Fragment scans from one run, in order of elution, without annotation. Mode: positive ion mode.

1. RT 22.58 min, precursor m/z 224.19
strong (>30%): 169.98 184.02
medium (5-30%): 142.12 148.16 162.91 177.13 181.95 193.96 207.93 209.14

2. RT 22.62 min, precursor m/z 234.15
strong (>30%): 148.05 217.00
medium (5-30%): 146.17 160.08 175.00 188.01 193.13 201.84 206.18 216.06

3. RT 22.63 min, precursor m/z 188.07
strong (>30%): 145.77 155.80 170.07 173.06
medium (5-30%): 88.93 128.07 132.01 160.08 170.94 173.75

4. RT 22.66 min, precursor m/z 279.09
strong (>30%): 200.97 204.77 246.95
medium (5-30%): 148.86 210.76
weak (<5%): 220.89 223.11 232.85 234.11 246.34

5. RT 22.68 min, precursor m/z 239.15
strong (>30%): 181.97 206.92
medium (5-30%): 71.93 90.93 171.18 195.10 208.81 220.54 221.14
weak (<5%): 193.09

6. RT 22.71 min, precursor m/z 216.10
strong (>30%): 173.88
medium (5-30%): 146.21 152.11 156.93 170.99 171.70 181.26 184.04 198.12 198.97

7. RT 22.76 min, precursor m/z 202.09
strong (>30%): 145.89 169.82
medium (5-30%): 124.02 174.05 184.10
weak (<5%): 113.80 131.88 184.91

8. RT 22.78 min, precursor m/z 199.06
strong (>30%): 166.80
medium (5-30%): 84.93 124.96 126.07 134.85 154.91 180.98
weak (<5%): 71.84 138.78 141.11

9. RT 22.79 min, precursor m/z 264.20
strong (>30%): 219.12 231.80 246.01
medium (5-30%): 191.11 203.69 217.84 222.13 249.72
weak (<5%): 163.04 235.76

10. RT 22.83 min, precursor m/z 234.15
strong (>30%): 148.09 187.90 216.99
medium (5-30%): 145.88 160.18 174.95 175.92 178.10 206.04 216.04

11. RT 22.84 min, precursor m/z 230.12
strong (>30%): 173.84
medium (5-30%): 99.97 187.97 197.91 212.26 213.01
weak (<5%): 143.87 179.94 183.79 214.12

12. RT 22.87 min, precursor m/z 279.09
strong (>30%): 148.86 200.90 204.88 246.92
medium (5-30%): 261.12
weak (<5%): 210.92 220.96 233.04 246.33 249.03

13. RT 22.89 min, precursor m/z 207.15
strong (>30%): 88.97 132.97 144.99 150.91 174.81
medium (5-30%): 71.97 90.96 188.97
weak (<5%): 82.99 165.16

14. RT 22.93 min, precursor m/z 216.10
strong (>30%): 171.11 173.89
medium (5-30%): 152.09 156.97 159.00 160.02 184.10 198.03 198.90
weak (<5%): 138.15

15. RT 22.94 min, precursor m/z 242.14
strong (>30%): 186.07 199.95
medium (5-30%): 156.00 158.04 172.00 192.91 198.05 210.01 212.05 224.12

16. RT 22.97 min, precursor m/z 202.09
strong (>30%): 145.85 169.92
medium (5-30%): 124.06 132.12 173.96 185.23
weak (<5%): 131.58 141.04 157.18 166.20

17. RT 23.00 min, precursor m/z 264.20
strong (>30%): 218.93 231.90 246.06
medium (5-30%): 147.91 191.03 199.01 208.09 222.04 249.74
weak (<5%): 193.13

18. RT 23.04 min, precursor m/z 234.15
strong (>30%): 146.09 148.02 175.07 206.06 217.07
medium (5-30%): 159.92 177.06 178.06 189.97 216.04

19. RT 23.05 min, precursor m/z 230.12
strong (>30%): 173.95
medium (5-30%): 155.77 185.90 188.06 197.88 201.82 212.12 212.97
weak (<5%): 157.08 220.42

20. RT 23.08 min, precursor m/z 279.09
strong (>30%): 148.84 201.03 204.91 246.93
medium (5-30%): 203.86 218.99 233.04
weak (<5%): 210.05 233.83 261.00

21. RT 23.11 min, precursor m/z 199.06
strong (>30%): 166.78
medium (5-30%): 72.02 126.08 154.77 181.12
weak (<5%): 85.07 125.04 128.08 152.95 168.91

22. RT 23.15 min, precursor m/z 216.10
strong (>30%): 173.94
medium (5-30%): 157.04 171.19 173.04 183.54 184.08 185.87 188.07 198.01 199.06

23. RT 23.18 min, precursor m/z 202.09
strong (>30%): 145.89 169.95
medium (5-30%): 123.93 174.02 184.03 185.06
weak (<5%): 157.05 158.00 160.12

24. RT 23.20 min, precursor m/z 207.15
strong (>30%): 88.95 133.01 145.07 150.93 174.86
medium (5-30%): 72.02 90.86 161.05 178.98 189.04

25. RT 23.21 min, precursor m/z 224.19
strong (>30%): 169.99 184.04
medium (5-30%): 141.96 148.96 162.74 194.06 198.08 208.04 209.10 211.04

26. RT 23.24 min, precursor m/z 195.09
strong (>30%): 137.91 162.86
medium (5-30%): 137.07 162.27 176.89
weak (<5%): 89.04 98.91 125.08 150.93 158.94

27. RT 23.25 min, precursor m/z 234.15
strong (>30%): 146.04 148.05 160.07 217.07
medium (5-30%): 147.05 175.07 176.15 188.16 201.82 215.94

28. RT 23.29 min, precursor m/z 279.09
strong (>30%): 148.81 200.94 204.80 246.96
medium (5-30%): 218.89 223.10 233.01
weak (<5%): 210.96 246.39 260.98

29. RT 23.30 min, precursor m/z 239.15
strong (>30%): 90.92 182.04 195.07 206.90
medium (5-30%): 71.82 177.14 183.03 193.03 208.92 221.02

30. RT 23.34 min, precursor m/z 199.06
strong (>30%): 166.80
medium (5-30%): 72.01 110.70 124.96 125.98 142.88 154.94 163.07 170.79 180.91

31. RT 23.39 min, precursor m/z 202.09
strong (>30%): 145.79 169.94
medium (5-30%): 123.98 184.96
weak (<5%): 131.83 173.83 184.05 186.92 187.51 195.03

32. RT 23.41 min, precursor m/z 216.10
strong (>30%): 173.86 198.09
medium (5-30%): 152.00 157.23 170.94 173.00 181.13 184.00 188.03 198.91

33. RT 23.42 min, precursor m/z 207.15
strong (>30%): 88.96 133.01 144.92 150.91 174.83
medium (5-30%): 71.83 90.89 165.01 179.14 189.12

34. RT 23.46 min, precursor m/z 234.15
strong (>30%): 146.06 148.01 187.91 216.96
medium (5-30%): 160.10 176.17 192.99 201.84 206.15 216.15

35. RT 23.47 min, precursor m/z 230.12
strong (>30%): 174.02
medium (5-30%): 187.85 197.81 212.04 213.10
weak (<5%): 110.91 169.96

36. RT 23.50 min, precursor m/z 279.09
strong (>30%): 148.90 200.96 204.82 247.03
medium (5-30%): 210.98 223.06 233.02 261.21
weak (<5%): 219.00 246.18

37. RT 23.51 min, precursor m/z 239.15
strong (>30%): 91.02 181.99 195.05 207.00
medium (5-30%): 71.97 171.15 192.89 202.87 221.08 223.33

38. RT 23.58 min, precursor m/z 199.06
strong (>30%): 166.95
medium (5-30%): 72.00 110.95 124.95 126.05 154.93 180.99
weak (<5%): 137.98 142.99 171.07

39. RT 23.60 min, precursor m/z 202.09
strong (>30%): 145.87 169.85
medium (5-30%): 123.99 142.01 173.90 183.96 185.00
weak (<5%): 128.21 143.03 156.20

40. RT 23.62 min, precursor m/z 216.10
strong (>30%): 173.92
medium (5-30%): 152.01 159.97 171.03 171.64 173.01 181.00 183.92 198.07 199.14

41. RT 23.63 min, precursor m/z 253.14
strong (>30%): 198.00 222.04
medium (5-30%): 90.82 163.87 194.85 197.06 221.06 225.15 236.08 237.10

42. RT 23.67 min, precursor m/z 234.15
strong (>30%): 205.93 216.97
medium (5-30%): 146.00 147.97 160.04 175.01 176.12 187.93 201.96 216.00

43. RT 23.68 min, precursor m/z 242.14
strong (>30%): 163.13 185.93 199.99 224.09
medium (5-30%): 157.86 192.96 198.00 210.08 211.97 225.89

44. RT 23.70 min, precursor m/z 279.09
strong (>30%): 200.91 204.82 246.89
medium (5-30%): 148.96
weak (<5%): 80.92 210.78 223.00 232.94 251.15 261.00

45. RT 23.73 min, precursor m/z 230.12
strong (>30%): 173.88
medium (5-30%): 185.75 188.04 197.89 211.97
weak (<5%): 127.22 141.03 159.92 162.09 195.16

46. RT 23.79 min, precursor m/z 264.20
strong (>30%): 219.02 231.77 246.08
medium (5-30%): 190.91 208.02 222.05 234.16 247.12 249.80
weak (<5%): 114.75

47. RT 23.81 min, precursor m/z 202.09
strong (>30%): 145.84 169.88
medium (5-30%): 103.84 123.87 173.96 183.86 184.97
weak (<5%): 96.12 102.14 112.24

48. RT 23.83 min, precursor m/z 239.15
strong (>30%): 182.03 195.11 206.98 221.02
medium (5-30%): 90.87 125.95 132.94 164.91 209.01 223.21

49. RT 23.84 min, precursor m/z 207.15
strong (>30%): 88.97 133.02 144.94 150.94 174.79
medium (5-30%): 71.94 90.86 188.99
weak (<5%): 129.15 147.13

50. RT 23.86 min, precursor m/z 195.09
strong (>30%): 137.94 162.90
medium (5-30%): 162.28 177.00
weak (<5%): 88.99 136.15 148.84 151.12 166.84 178.12

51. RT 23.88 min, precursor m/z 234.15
strong (>30%): 147.98 217.06
medium (5-30%): 146.10 159.90 175.07 175.90 188.02 201.86 206.11 216.29

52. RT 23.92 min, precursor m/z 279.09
strong (>30%): 148.92 200.87 204.83 246.87
medium (5-30%): 210.93 220.96 232.93
weak (<5%): 80.83 216.74 261.00

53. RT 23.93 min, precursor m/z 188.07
strong (>30%): 145.99 155.95 170.00 171.02 173.11
medium (5-30%): 87.87 119.98 131.85 144.96 159.89

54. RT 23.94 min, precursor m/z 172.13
strong (>30%): 139.84 154.92
medium (5-30%): 71.75 72.88 88.94 90.00 126.10 141.07 153.84 157.91

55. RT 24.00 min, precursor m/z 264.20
strong (>30%): 231.81 246.00
medium (5-30%): 200.03 217.89 219.01 219.95 222.08 246.93
weak (<5%): 207.09 231.11

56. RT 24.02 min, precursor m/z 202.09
strong (>30%): 145.90 169.84
medium (5-30%): 123.93 131.96 173.99 183.95 184.99
weak (<5%): 113.00 143.07 158.16

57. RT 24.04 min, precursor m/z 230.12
strong (>30%): 173.93 197.97
medium (5-30%): 201.23 212.22
weak (<5%): 97.91 101.24 145.05 171.16 183.99 212.91

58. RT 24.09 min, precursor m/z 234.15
strong (>30%): 174.93 217.06
medium (5-30%): 118.92 145.99 148.12 160.13 176.13 177.99 187.91 206.05

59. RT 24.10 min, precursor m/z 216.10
strong (>30%): 171.04 173.99 183.97 198.95
medium (5-30%): 157.02 160.12 173.03 185.79 188.09 198.00

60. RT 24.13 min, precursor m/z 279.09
strong (>30%): 148.88 200.87 204.86 246.89
medium (5-30%): 80.89 210.93 233.07
weak (<5%): 221.00 237.12 261.14

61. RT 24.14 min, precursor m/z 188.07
strong (>30%): 145.96 156.01 170.05 173.06
medium (5-30%): 87.75 88.87 131.93 154.66 159.87 171.11

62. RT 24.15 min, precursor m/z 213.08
strong (>30%): 181.00 195.02
medium (5-30%): 71.99 77.96 87.82 152.90 167.01 168.81 171.10 182.97

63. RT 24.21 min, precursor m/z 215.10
strong (>30%): 84.82 151.13 170.80 182.90
medium (5-30%): 105.96 114.86 140.79 158.90 184.83 186.94

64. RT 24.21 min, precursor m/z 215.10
strong (>30%): 158.93
medium (5-30%): 52.25 82.22 84.95 84.96 93.11 110.59 130.93 140.92 178.01

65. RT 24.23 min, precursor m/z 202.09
strong (>30%): 145.88 169.87
medium (5-30%): 124.03 131.74 157.79 165.98 173.98 184.08 184.96
weak (<5%): 168.71

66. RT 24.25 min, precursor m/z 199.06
strong (>30%): 166.82
medium (5-30%): 71.88 124.87 125.91 127.91 154.92 180.93
weak (<5%): 84.88 134.80 142.89

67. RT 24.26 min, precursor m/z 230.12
strong (>30%): 173.94
medium (5-30%): 169.94 197.98 202.78 212.13 212.83
weak (<5%): 111.92 156.04 201.71

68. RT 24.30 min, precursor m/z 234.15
strong (>30%): 217.02
medium (5-30%): 145.95 148.06 160.03 175.02 176.05 188.05 201.86 206.05 216.07

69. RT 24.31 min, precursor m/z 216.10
strong (>30%): 173.99
medium (5-30%): 83.87 84.80 131.99 156.90 171.19 172.99 184.04 198.08 199.06

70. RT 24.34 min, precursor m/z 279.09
strong (>30%): 148.88 200.91 204.89 247.03
medium (5-30%): 210.83 222.90 233.05 260.87
weak (<5%): 204.00 218.89

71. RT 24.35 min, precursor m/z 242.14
strong (>30%): 157.83 186.05 200.00 224.00
medium (5-30%): 163.03 173.98 179.99 210.08 212.09 225.16

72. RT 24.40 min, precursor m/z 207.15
strong (>30%): 88.90 132.88 145.01 150.92 174.84
medium (5-30%): 71.86 91.02 160.94 165.09 188.91

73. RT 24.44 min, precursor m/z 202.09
strong (>30%): 145.84 169.99
medium (5-30%): 124.02 132.07 185.00
weak (<5%): 174.03

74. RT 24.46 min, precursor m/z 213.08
strong (>30%): 82.97 180.88 195.11
medium (5-30%): 71.94 78.03 87.97 152.94 167.10 170.31 170.97

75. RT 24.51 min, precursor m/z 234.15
strong (>30%): 147.99 174.92 216.98
medium (5-30%): 146.19 159.93 175.97 187.87 201.84 206.10 215.94

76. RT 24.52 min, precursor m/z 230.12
strong (>30%): 174.01
medium (5-30%): 187.99 197.81 211.96
weak (<5%): 103.01 183.90 185.64 213.12

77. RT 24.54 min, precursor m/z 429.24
strong (>30%): 429.19
medium (5-30%): 360.80 371.11 382.92 397.10 411.43
weak (<5%): 297.18 329.47 413.64 420.36

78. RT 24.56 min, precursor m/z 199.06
strong (>30%): 166.80
medium (5-30%): 71.90 125.07 125.99 134.88 154.80 181.06
weak (<5%): 74.00 85.01 141.26

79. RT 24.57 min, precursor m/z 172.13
strong (>30%): 139.88 154.94
medium (5-30%): 72.01 88.94 90.02 127.89 154.09
weak (<5%): 84.82 139.29 140.92

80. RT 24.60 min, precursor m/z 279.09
strong (>30%): 148.97 200.90 204.78 246.88
medium (5-30%): 210.76 220.98 222.88 232.96
weak (<5%): 203.80 251.16

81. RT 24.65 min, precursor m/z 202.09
strong (>30%): 145.99 169.99
medium (5-30%): 123.97 131.99 174.04 183.98 185.01
weak (<5%): 186.27

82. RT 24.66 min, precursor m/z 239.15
strong (>30%): 182.10 206.88 221.13
medium (5-30%): 90.93 133.04 163.05 193.02 193.98 195.03 209.07

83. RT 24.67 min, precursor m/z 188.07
strong (>30%): 145.88 170.15 173.05
medium (5-30%): 105.93 118.95 131.92 155.86
weak (<5%): 127.95 129.04

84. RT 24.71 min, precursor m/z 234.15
strong (>30%): 147.96 188.07 216.93
medium (5-30%): 118.92 160.20 170.95 176.06 201.92 205.95 216.17

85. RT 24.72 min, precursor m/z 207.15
strong (>30%): 88.91 132.90 145.06 151.08 174.72
medium (5-30%): 71.85 90.87 165.05 189.14 189.88

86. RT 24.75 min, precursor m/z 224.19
strong (>30%): 170.03 184.09
medium (5-30%): 141.90 194.10 207.98 209.14
weak (<5%): 134.38 149.88 181.93 194.78

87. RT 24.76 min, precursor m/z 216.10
strong (>30%): 173.94
medium (5-30%): 107.08 145.98 156.80 170.94 173.07 181.16 184.00 197.86 198.99

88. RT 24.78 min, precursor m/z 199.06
strong (>30%): 166.85
medium (5-30%): 71.94 125.95 181.01
weak (<5%): 84.99 110.96 124.99 134.97 154.87 169.05

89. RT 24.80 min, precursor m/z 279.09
strong (>30%): 148.99 200.97 204.82 246.81
medium (5-30%): 223.15 232.97
weak (<5%): 173.05 216.92 220.78 248.97

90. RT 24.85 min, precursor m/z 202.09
strong (>30%): 145.89 169.92
medium (5-30%): 102.01 124.11 131.80 174.06 184.12 185.09 187.07
weak (<5%): 114.86

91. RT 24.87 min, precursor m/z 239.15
strong (>30%): 72.04 90.73 132.90 181.95 194.89 206.90 221.01
medium (5-30%): 152.86 203.21 221.92

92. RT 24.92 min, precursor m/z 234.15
strong (>30%): 216.97
medium (5-30%): 107.91 118.94 146.00 147.84 160.12 175.13 188.00 201.92 205.94

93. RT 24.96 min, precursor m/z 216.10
strong (>30%): 173.93
medium (5-30%): 146.09 171.09 184.08 186.99 197.88 199.04
weak (<5%): 137.92 157.01 173.04

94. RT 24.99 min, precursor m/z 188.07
strong (>30%): 145.90 155.85 170.10
medium (5-30%): 88.88 112.04 119.93 143.03 170.83 173.05
weak (<5%): 142.05

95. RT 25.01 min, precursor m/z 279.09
strong (>30%): 148.83 200.90 204.80 246.89
medium (5-30%): 204.13 223.07 232.96
weak (<5%): 202.86 237.10 248.96

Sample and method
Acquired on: LTQ Orbitrap XL
Study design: Non-target screening of polar organic contaminants in Swiss wastewater effluent using high resolution MS/MS.
Preparation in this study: LC-HRMS/MS on LTQ Orbitrap XL, positive electrospray ionization mode.
Material: wastewater effluent
Method: positive mode, LTQ Orbitrap XL
Title: Characterising Swiss Wastewater with HR-MS/MS 2014
MassIVE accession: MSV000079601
